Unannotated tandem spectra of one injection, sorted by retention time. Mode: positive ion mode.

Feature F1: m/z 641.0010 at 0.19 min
(170.006 38)
(394.823 41)
(416.318 36)
(432.819 36)
(477.734 42)
(482.705 35)
(495.004 34)
(526.735 44)
(540.018 35)
(547.264 38)
(562.706 42)
(582.024 73)
(602.021 100)
(603.022 36)
(617.962 42)
(622.026 42)
(624.011 47)
(641.006 38)

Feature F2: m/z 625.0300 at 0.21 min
(393.970 5)
(415.972 2)
(455.986 3)
(475.992 3)
(477.988 5)
(540.005 12)
(541.007 3)
(558.014 4)
(622.028 100)
(623.031 34)

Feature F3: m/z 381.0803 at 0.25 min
(86.098 11)
(110.072 14)
(112.898 16)
(117.039 9)
(196.877 33)
(198.875 10)
(198.982 9)
(201.935 10)
(212.853 100)
(214.850 21)
(252.994 10)
(254.962 11)
(259.140 11)
(284.166 9)
(305.992 9)
(309.004 12)
(323.171 9)
(381.078 10)

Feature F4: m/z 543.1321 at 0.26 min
(112.896 15)
(114.893 23)
(174.896 7)
(180.904 8)
(196.878 25)
(201.935 24)
(212.853 64)
(214.854 19)
(222.985 7)
(234.833 9)
(250.810 7)
(354.789 11)
(365.110 10)
(381.223 9)
(386.737 7)
(430.722 6)
(541.173 13)
(543.131 100)

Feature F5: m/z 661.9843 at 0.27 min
(112.896 26)
(136.062 40)
(158.923 59)
(174.898 36)
(185.959 25)
(196.879 24)
(201.936 51)
(212.853 100)
(232.078 19)
(286.784 19)
(320.978 18)
(330.772 19)
(370.760 18)
(381.081 24)
(527.161 83)
(528.160 24)
(543.133 33)
(544.144 24)

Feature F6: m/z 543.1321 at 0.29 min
(98.063 10)
(129.107 8)
(155.083 12)
(158.924 8)
(167.115 10)
(174.898 22)
(198.078 8)
(201.933 25)
(201.961 17)
(203.930 8)
(212.850 51)
(214.853 9)
(244.131 24)
(307.033 10)
(365.104 26)
(443.121 8)
(541.177 10)
(543.132 100)

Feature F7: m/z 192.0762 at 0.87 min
(80.944 100)
(81.947 16)
(94.063 16)
(96.942 18)
(98.955 16)
(101.950 18)
(105.976 15)
(106.066 18)
(106.965 12)
(118.970 13)
(121.975 14)
(129.949 16)
(129.969 15)
(140.025 13)
(140.982 13)
(147.061 14)
(185.986 12)
(186.939 13)

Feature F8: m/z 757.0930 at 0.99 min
(136.074 37)
(172.097 12)
(181.068 11)
(384.919 10)
(417.869 10)
(438.750 10)
(542.697 11)
(572.772 9)
(602.038 10)
(622.031 10)
(622.706 10)
(644.008 100)
(644.128 9)
(645.013 24)
(646.023 20)
(687.026 9)
(741.014 9)
(741.902 11)

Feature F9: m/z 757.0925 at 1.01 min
(133.984 10)
(136.072 36)
(137.074 9)
(158.081 8)
(310.996 9)
(341.170 9)
(390.784 9)
(412.914 9)
(477.986 10)
(494.902 8)
(553.757 9)
(594.287 8)
(643.944 8)
(644.009 100)
(645.006 30)
(669.129 9)
(675.997 9)
(731.936 10)

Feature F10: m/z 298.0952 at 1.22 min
(119.033 10)
(134.934 10)
(136.063 100)
(136.902 9)
(136.930 9)
(137.065 8)
(138.074 8)
(145.038 9)
(152.966 9)
(158.982 9)
(169.871 9)
(182.906 16)
(213.021 8)
(216.890 9)
(226.884 9)
(231.057 10)
(244.884 11)
(252.978 11)

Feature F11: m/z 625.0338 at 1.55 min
(393.970 3)
(413.973 2)
(415.971 3)
(455.987 3)
(475.992 4)
(477.989 6)
(540.005 13)
(541.007 4)
(558.016 5)
(622.029 100)
(623.031 34)

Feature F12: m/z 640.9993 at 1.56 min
(153.971 21)
(299.151 21)
(308.990 26)
(376.941 22)
(388.814 24)
(410.832 27)
(417.386 24)
(434.786 21)
(469.216 22)
(527.278 30)
(535.726 23)
(539.686 22)
(554.614 22)
(559.005 26)
(602.023 100)
(603.022 41)
(622.025 22)
(641.006 24)

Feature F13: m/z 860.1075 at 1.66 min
(158.076 5)
(172.092 5)
(172.110 8)
(239.090 100)
(240.093 25)
(272.931 6)
(280.234 5)
(410.171 6)
(495.770 9)
(601.979 5)
(622.025 10)
(634.249 5)
(645.002 6)
(668.774 5)
(669.078 5)
(680.128 5)
(704.689 6)
(705.043 6)

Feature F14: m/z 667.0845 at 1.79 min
(351.952 2)
(413.974 2)
(477.989 3)
(540.005 11)
(622.028 100)
(623.031 14)
(624.033 3)
(625.046 2)

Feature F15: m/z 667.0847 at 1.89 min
(455.992 4)
(475.988 2)
(477.991 3)
(540.009 13)
(622.027 100)
(622.131 2)
(623.029 20)
(624.054 2)

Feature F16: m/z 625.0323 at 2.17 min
(331.954 3)
(393.971 4)
(413.977 2)
(455.986 2)
(475.993 3)
(477.988 5)
(540.005 11)
(541.007 3)
(558.016 4)
(622.028 100)
(623.031 32)

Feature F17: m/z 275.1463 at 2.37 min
(77.035 8)
(95.053 9)
(95.084 10)
(118.069 11)
(130.087 8)
(149.937 7)
(157.911 9)
(164.907 7)
(173.103 7)
(178.084 7)
(178.926 8)
(182.906 7)
(191.953 9)
(194.958 7)
(201.116 9)
(238.887 9)
(238.914 11)
(275.148 100)

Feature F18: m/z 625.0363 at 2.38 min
(331.954 4)
(351.957 2)
(393.970 4)
(413.976 2)
(415.971 2)
(455.985 4)
(475.992 4)
(477.990 6)
(540.005 14)
(541.009 4)
(558.015 5)
(622.028 100)
(623.030 35)

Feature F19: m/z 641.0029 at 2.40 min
(112.089 27)
(162.048 33)
(188.009 29)
(195.125 26)
(201.161 25)
(252.033 31)
(257.233 25)
(299.878 29)
(308.990 30)
(338.854 25)
(411.183 27)
(461.150 26)
(488.840 29)
(534.857 26)
(583.687 34)
(602.025 100)
(620.263 27)
(635.993 26)

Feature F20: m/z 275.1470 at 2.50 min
(141.966 9)
(169.926 9)
(170.959 8)
(185.921 9)
(186.079 10)
(186.942 10)
(194.942 11)
(199.923 8)
(200.919 8)
(205.003 9)
(206.889 9)
(213.109 9)
(214.924 11)
(229.082 8)
(229.155 9)
(229.902 8)
(243.916 10)
(275.146 100)

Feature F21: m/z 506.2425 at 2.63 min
(110.071 64)
(116.074 28)
(126.052 23)
(145.020 23)
(155.091 24)
(197.102 27)
(213.122 33)
(226.121 30)
(242.125 28)
(273.062 100)
(274.071 30)
(291.074 74)
(353.176 25)
(367.173 31)
(395.161 27)
(451.244 27)
(468.265 32)
(484.269 33)

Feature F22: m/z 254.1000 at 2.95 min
(80.061 13)
(87.044 100)
(100.989 11)
(102.091 22)
(107.078 14)
(108.084 18)
(112.077 11)
(123.088 11)
(137.965 11)
(149.109 22)
(150.090 12)
(161.087 10)
(172.097 43)
(173.099 15)
(175.087 14)
(182.097 11)
(192.068 14)
(216.945 11)

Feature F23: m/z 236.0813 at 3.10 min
(100.992 11)
(111.044 62)
(112.047 16)
(113.060 18)
(124.046 11)
(127.076 15)
(133.051 18)
(139.008 11)
(141.023 21)
(145.017 14)
(155.071 100)
(156.074 15)
(163.030 13)
(173.081 59)
(174.084 11)
(211.029 11)
(214.066 12)
(217.109 23)

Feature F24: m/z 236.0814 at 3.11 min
(83.050 23)
(100.992 23)
(101.059 34)
(111.044 100)
(112.046 13)
(113.060 16)
(124.047 25)
(127.076 17)
(139.007 19)
(141.022 20)
(145.017 28)
(155.071 89)
(156.074 28)
(159.033 20)
(163.028 16)
(173.081 72)
(174.085 16)
(217.106 21)

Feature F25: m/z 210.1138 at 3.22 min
(89.084 4)
(94.066 13)
(106.066 86)
(107.070 15)
(108.068 100)
(109.071 9)
(121.076 23)
(123.092 48)
(124.090 5)
(131.937 5)
(132.043 4)
(134.048 58)
(135.050 5)
(148.134 4)
(149.071 50)
(150.055 4)
(150.075 7)
(162.904 4)

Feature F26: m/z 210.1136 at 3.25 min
(80.049 5)
(84.996 5)
(94.064 20)
(104.048 6)
(106.065 86)
(107.071 12)
(108.069 100)
(109.071 8)
(121.076 18)
(122.058 5)
(123.092 71)
(124.047 6)
(124.097 13)
(132.044 5)
(134.048 44)
(148.062 6)
(149.072 56)
(150.067 7)

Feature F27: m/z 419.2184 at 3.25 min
(106.065 24)
(108.069 21)
(123.092 100)
(124.096 13)
(149.072 58)
(150.078 17)
(164.986 8)
(172.098 22)
(173.082 11)
(178.895 11)
(182.190 12)
(217.098 9)
(232.908 8)
(271.158 13)
(297.133 9)
(312.210 8)
(313.054 8)
(318.054 11)

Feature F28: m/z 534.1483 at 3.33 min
(101.950 6)
(155.073 9)
(158.108 7)
(172.100 10)
(173.095 7)
(186.112 7)
(229.046 11)
(239.091 9)
(274.021 7)
(301.065 8)
(318.049 100)
(318.193 7)
(319.052 19)
(327.981 8)
(336.060 93)
(337.067 13)
(406.279 7)
(425.238 17)

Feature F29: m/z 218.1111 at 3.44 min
(83.050 25)
(87.046 8)
(99.044 20)
(101.061 28)
(102.064 9)
(111.044 62)
(113.059 45)
(127.073 22)
(137.059 18)
(146.084 7)
(155.070 100)
(164.050 9)
(173.080 27)
(174.086 8)
(175.107 7)
(175.936 8)
(186.933 10)
(194.943 17)

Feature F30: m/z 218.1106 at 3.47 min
(83.050 21)
(89.028 14)
(99.046 17)
(101.059 20)
(111.044 71)
(112.046 16)
(113.060 29)
(127.076 37)
(129.059 11)
(137.034 11)
(155.070 100)
(157.071 12)
(158.925 20)
(173.083 28)
(176.935 29)
(194.940 33)
(195.942 11)
(213.955 11)

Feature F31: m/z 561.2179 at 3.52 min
(89.061 4)
(107.070 16)
(133.087 3)
(147.056 3)
(175.051 11)
(193.060 10)
(193.097 22)
(194.064 3)
(194.103 2)
(219.076 100)
(220.079 11)
(221.082 3)
(237.087 77)
(238.090 12)
(239.093 3)
(281.113 42)
(282.117 6)
(283.111 3)

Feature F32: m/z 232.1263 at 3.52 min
(106.066 100)
(108.068 80)
(111.045 38)
(121.076 42)
(122.082 27)
(123.093 25)
(130.083 18)
(134.046 53)
(134.082 21)
(135.052 21)
(147.053 26)
(149.071 56)
(149.108 54)
(150.090 39)
(155.070 56)
(173.080 55)
(175.088 59)
(217.106 38)

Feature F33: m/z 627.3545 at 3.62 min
(188.964 1)
(214.118 1)
(236.085 1)
(239.090 3)
(289.946 1)
(367.022 1)
(395.979 1)
(445.203 1)
(491.111 1)
(533.813 1)
(542.004 1)
(543.100 1)
(578.415 1)
(611.323 1)
(623.040 2)
(624.033 12)
(625.044 3)
(627.354 100)

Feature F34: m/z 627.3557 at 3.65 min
(129.061 6)
(185.009 6)
(185.948 6)
(213.130 7)
(239.090 9)
(250.939 6)
(269.931 6)
(291.034 8)
(322.870 7)
(431.942 7)
(468.019 6)
(528.091 6)
(542.006 11)
(607.754 6)
(623.029 6)
(624.033 56)
(625.038 18)
(627.355 100)

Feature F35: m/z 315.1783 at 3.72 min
(85.084 1)
(100.078 1)
(116.056 1)
(124.076 1)
(141.024 1)
(152.089 1)
(193.012 1)
(202.110 1)
(203.005 1)
(218.927 1)
(236.086 1)
(236.857 1)
(273.043 1)
(273.132 19)
(273.189 1)
(274.137 3)
(275.135 1)
(315.178 100)

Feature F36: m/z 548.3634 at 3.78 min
(103.077 100)
(106.035 14)
(123.096 21)
(124.043 13)
(147.101 27)
(149.071 27)
(155.046 21)
(172.099 24)
(205.964 13)
(214.066 18)
(216.065 13)
(236.079 55)
(239.088 17)
(280.934 12)
(372.124 13)
(376.957 14)
(511.398 13)
(548.360 32)

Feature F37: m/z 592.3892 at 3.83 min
(89.062 7)
(103.076 100)
(104.076 7)
(104.091 7)
(105.084 8)
(129.107 7)
(133.085 28)
(147.102 49)
(175.094 9)
(235.155 8)
(319.020 6)
(350.860 8)
(373.921 8)
(403.139 7)
(452.101 7)
(575.356 12)
(576.372 8)
(592.387 34)

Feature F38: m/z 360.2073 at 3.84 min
(101.060 3)
(111.044 9)
(155.070 11)
(173.081 15)
(217.107 5)
(317.157 73)
(318.160 12)
(360.208 100)

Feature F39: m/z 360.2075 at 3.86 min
(101.060 8)
(111.045 8)
(155.070 10)
(173.081 19)
(217.106 9)
(317.157 70)
(318.050 4)
(318.158 14)
(336.062 4)
(360.207 100)

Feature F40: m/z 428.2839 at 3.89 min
(87.047 11)
(105.047 10)
(134.049 12)
(147.055 10)
(149.071 100)
(150.074 19)
(174.085 14)
(175.050 21)
(193.099 33)
(202.107 20)
(212.089 11)
(219.076 71)
(220.080 11)
(239.089 13)
(257.100 11)
(323.114 37)
(324.117 19)
(342.170 10)

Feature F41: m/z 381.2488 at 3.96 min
(87.044 54)
(89.062 13)
(102.071 16)
(103.076 100)
(104.080 25)
(120.080 15)
(134.090 12)
(145.057 17)
(147.027 14)
(167.073 15)
(174.095 11)
(223.095 14)
(259.083 12)
(277.098 12)
(311.007 12)
(313.204 22)
(315.875 12)
(338.963 12)

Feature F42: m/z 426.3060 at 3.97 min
(89.024 13)
(111.045 23)
(130.064 12)
(155.071 50)
(173.081 89)
(174.083 25)
(195.065 15)
(196.112 12)
(217.109 17)
(223.017 11)
(239.087 16)
(257.099 100)
(261.132 23)
(273.065 16)
(273.161 15)
(281.054 11)
(283.113 52)
(295.203 11)

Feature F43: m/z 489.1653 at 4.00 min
(145.017 10)
(151.003 3)
(163.029 12)
(181.040 7)
(187.095 4)
(251.081 100)
(252.086 10)
(255.055 12)
(273.066 41)
(274.067 5)
(291.076 18)
(292.081 4)
(317.091 15)
(339.110 6)
(361.117 33)
(362.120 7)
(383.098 5)
(489.164 72)

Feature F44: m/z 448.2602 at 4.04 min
(83.049 2)
(101.061 6)
(111.044 24)
(113.060 2)
(127.075 5)
(129.056 2)
(155.071 74)
(156.074 2)
(173.081 80)
(199.097 5)
(217.108 49)
(261.133 8)
(389.180 3)
(405.209 32)
(406.213 7)
(433.206 8)
(448.260 100)

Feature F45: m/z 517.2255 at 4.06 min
(100.075 2)
(123.092 7)
(124.095 2)
(149.071 6)
(175.048 2)
(193.880 2)
(222.162 2)
(239.090 3)
(248.143 2)
(253.146 2)
(258.057 2)
(297.134 8)
(302.066 2)
(323.120 2)
(370.230 2)
(396.199 2)
(445.196 2)
(517.225 100)

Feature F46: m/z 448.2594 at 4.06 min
(98.941 3)
(101.060 6)
(111.044 19)
(127.074 6)
(129.054 4)
(137.060 4)
(155.070 51)
(156.073 3)
(173.081 100)
(199.097 8)
(217.106 45)
(218.113 3)
(261.135 7)
(389.179 8)
(405.208 27)
(406.212 8)
(433.210 11)
(448.260 97)

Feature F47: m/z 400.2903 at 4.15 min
(83.049 49)
(103.076 52)
(111.043 76)
(115.959 79)
(116.969 29)
(117.966 41)
(122.996 23)
(133.091 36)
(133.972 58)
(155.070 100)
(156.077 47)
(165.094 28)
(173.079 69)
(217.106 26)
(243.041 25)
(291.137 53)
(394.958 25)
(397.974 24)

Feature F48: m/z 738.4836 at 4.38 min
(103.075 100)
(104.080 8)
(117.091 11)
(117.116 5)
(129.094 5)
(147.101 89)
(177.112 9)
(191.129 8)
(235.152 8)
(279.177 7)
(297.186 6)
(341.217 9)
(381.250 5)
(398.272 5)
(513.337 6)
(519.191 7)
(591.301 5)
(738.487 15)

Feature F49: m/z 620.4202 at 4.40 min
(103.075 6)
(289.943 11)
(331.953 11)
(351.961 6)
(353.957 7)
(373.964 5)
(393.971 17)
(413.978 18)
(415.971 11)
(455.985 14)
(457.982 5)
(475.992 22)
(477.990 34)
(478.987 6)
(540.006 100)
(541.009 8)
(558.014 25)
(620.417 7)

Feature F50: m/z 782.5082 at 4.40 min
(87.045 5)
(103.075 100)
(104.081 6)
(133.085 5)
(147.102 89)
(175.098 5)
(175.131 5)
(177.115 7)
(191.127 14)
(235.156 15)
(251.147 4)
(279.183 5)
(323.207 7)
(337.221 6)
(341.216 5)
(381.248 5)
(425.272 5)
(782.510 18)

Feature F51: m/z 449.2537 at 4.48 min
(89.064 7)
(103.076 16)
(147.101 10)
(207.052 8)
(269.092 7)
(275.154 8)
(301.154 9)
(305.147 7)
(319.172 27)
(349.131 11)
(357.088 7)
(363.204 21)
(403.241 7)
(407.220 19)
(423.190 8)
(446.184 7)
(447.256 45)
(449.254 100)

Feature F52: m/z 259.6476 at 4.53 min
(94.066 12)
(100.077 13)
(106.065 89)
(107.072 17)
(108.069 90)
(109.069 14)
(121.075 11)
(123.092 91)
(124.079 9)
(132.047 19)
(134.049 41)
(135.051 12)
(147.055 11)
(149.071 100)
(150.073 14)
(160.993 8)
(178.998 12)
(204.079 10)

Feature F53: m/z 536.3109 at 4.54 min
(103.074 6)
(112.052 5)
(126.066 6)
(147.101 5)
(170.094 8)
(185.076 5)
(214.116 8)
(229.105 5)
(251.079 9)
(273.065 19)
(301.164 5)
(315.180 5)
(317.094 6)
(318.049 7)
(361.116 12)
(433.241 6)
(467.178 6)
(536.311 100)

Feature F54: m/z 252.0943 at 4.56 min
(100.991 32)
(111.043 15)
(120.997 14)
(123.013 22)
(139.007 20)
(141.023 42)
(145.017 100)
(157.017 13)
(159.034 29)
(163.027 76)
(167.002 32)
(181.038 24)
(185.012 37)
(199.029 39)
(203.024 29)
(217.040 45)
(221.036 11)
(235.048 25)

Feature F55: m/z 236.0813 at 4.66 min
(99.043 17)
(100.991 67)
(111.044 31)
(113.060 17)
(120.997 14)
(123.012 17)
(124.048 22)
(127.076 21)
(139.008 38)
(141.022 44)
(145.018 69)
(155.071 100)
(157.019 30)
(159.033 30)
(163.030 38)
(181.037 14)
(185.050 18)
(229.075 15)

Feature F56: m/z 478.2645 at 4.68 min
(111.044 12)
(124.123 9)
(129.057 7)
(155.070 100)
(156.074 11)
(173.080 48)
(209.071 7)
(215.082 7)
(217.107 21)
(218.111 8)
(304.048 8)
(327.190 8)
(347.122 8)
(389.178 13)
(391.182 11)
(433.208 67)
(434.209 10)
(478.265 12)

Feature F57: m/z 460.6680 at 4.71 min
(111.044 17)
(145.021 20)
(154.028 14)
(155.070 46)
(158.049 22)
(160.990 13)
(167.037 31)
(167.051 22)
(179.001 15)
(180.043 43)
(189.049 30)
(244.067 100)
(245.067 24)
(249.042 16)
(271.026 15)
(289.038 34)
(377.090 16)
(458.197 64)

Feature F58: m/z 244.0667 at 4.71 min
(100.969 14)
(114.948 13)
(114.967 12)
(116.964 100)
(117.967 14)
(132.959 14)
(132.996 15)
(134.975 28)
(138.985 23)
(154.979 15)
(155.070 33)
(156.999 14)
(158.975 12)
(160.990 44)
(176.986 22)
(179.001 78)
(184.992 16)
(205.018 21)

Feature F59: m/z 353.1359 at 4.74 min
(111.044 15)
(113.059 12)
(145.018 70)
(155.071 69)
(156.073 13)
(159.065 17)
(163.028 44)
(173.080 22)
(181.039 19)
(181.063 43)
(185.013 16)
(207.054 15)
(236.081 13)
(251.080 100)
(255.054 13)
(273.065 83)
(289.110 25)
(291.076 40)

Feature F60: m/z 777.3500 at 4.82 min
(163.028 2)
(217.107 2)
(239.089 3)
(243.050 2)
(336.928 3)
(367.151 3)
(385.169 3)
(405.822 2)
(427.944 3)
(433.199 3)
(455.191 4)
(534.146 3)
(539.991 2)
(543.217 2)
(632.978 3)
(655.183 2)
(673.322 2)
(777.349 100)

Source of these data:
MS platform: maXis
Run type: blank
Method: C18 reversed phase, positive mode, LC-MS/MS, maXis Impact
Title: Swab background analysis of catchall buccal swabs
